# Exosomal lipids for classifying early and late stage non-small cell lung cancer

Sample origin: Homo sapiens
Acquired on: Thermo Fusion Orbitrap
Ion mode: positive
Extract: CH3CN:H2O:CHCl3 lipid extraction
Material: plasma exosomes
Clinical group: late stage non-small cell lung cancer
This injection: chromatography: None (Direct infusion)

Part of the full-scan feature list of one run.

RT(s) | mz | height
423 | 651.866 | 4.3e4
423 | 708.820 | 4.1e4
423 | 678.902 | 3.5e4
434 | 767.534 | 3.0e4
445 | 825.694 | 4.4e4
450 | 786.601 | 9.1e5
450 | 824.770 | 1.4e5
450 | 808.584 | 9.9e4
450 | 812.616 | 6.6e4
450 | 545.367 | 5.9e4
450 | 670.510 | 4.1e4
450 | 666.659 | 4.0e4
450 | 551.632 | 3.9e4
450 | 615.385 | 3.7e4
450 | 848.539 | 3.7e4
450 | 328.357 | 3.5e4
455 | 696.577 | 4.3e4
466 | 446.254 | 6.2e4
466 | 504.280 | 6.2e4
466 | 538.162 | 5.7e4
466 | 932.864 | 4.9e4
466 | 394.257 | 4.9e4
466 | 664.603 | 4.9e4
472 | 879.820 | 1.7e5
472 | 610.329 | 5.3e4
472 | 787.669 | 3.7e4
477 | 202.078 | 3.7e6
477 | 368.883 | 6.3e4
477 | 678.902 | 4.4e4
477 | 708.820 | 4.2e4
477 | 801.553 | 3.9e4
477 | 628.859 | 3.7e4
477 | 703.867 | 3.7e4
477 | 676.864 | 3.7e4
482 | 492.884 | 4.3e4
482 | 670.641 | 3.1e4
488 | 422.882 | 4.6e4
488 | 249.183 | 3.3e4
493 | 429.089 | 4.9e4
493 | 845.742 | 4.7e4
493 | 376.313 | 4.2e4
493 | 282.279 | 3.5e4
493 | 504.389 | 3.5e4
493 | 902.830 | 3.5e4
499 | 321.131 | 3.4e4
509 | 879.820 | 1.3e5
509 | 664.603 | 3.5e4
515 | 199.169 | 5.6e4
515 | 330.300 | 4.1e4
515 | 723.509 | 3.3e4
536 | 651.866 | 4.7e4
536 | 406.953 | 3.7e4
547 | 504.389 | 5.0e4
552 | 503.325 | 3.4e5
552 | 824.770 | 1.6e5
552 | 808.584 | 9.4e4
552 | 723.601 | 5.5e4
552 | 318.218 | 4.8e4
552 | 565.362 | 4.1e4
558 | 784.585 | 3.7e5
558 | 879.820 | 2.2e5
558 | 765.578 | 1.8e5
558 | 750.559 | 1.8e5
558 | 779.593 | 6.9e4
558 | 752.623 | 6.4e4
558 | 428.249 | 6.1e4
558 | 910.792 | 6.0e4
558 | 360.202 | 5.7e4
558 | 1329.065 | 5.4e4
558 | 787.507 | 5.3e4
558 | 850.543 | 5.3e4
558 | 361.241 | 5.3e4
558 | 1058.919 | 4.9e4
558 | 230.175 | 4.9e4
558 | 692.407 | 4.4e4
558 | 828.713 | 4.0e4
558 | 256.263 | 3.9e4
574 | 302.269 | 5.2e4
574 | 195.138 | 4.6e4
574 | 927.820 | 3.3e4
579 | 900.802 | 6.4e5
579 | 679.482 | 6.0e4
579 | 1095.688 | 5.9e4
579 | 703.654 | 5.7e4
579 | 1057.916 | 4.6e4
579 | 332.207 | 4.4e4
579 | 533.205 | 4.0e4
596 | 463.801 | 4.1e4
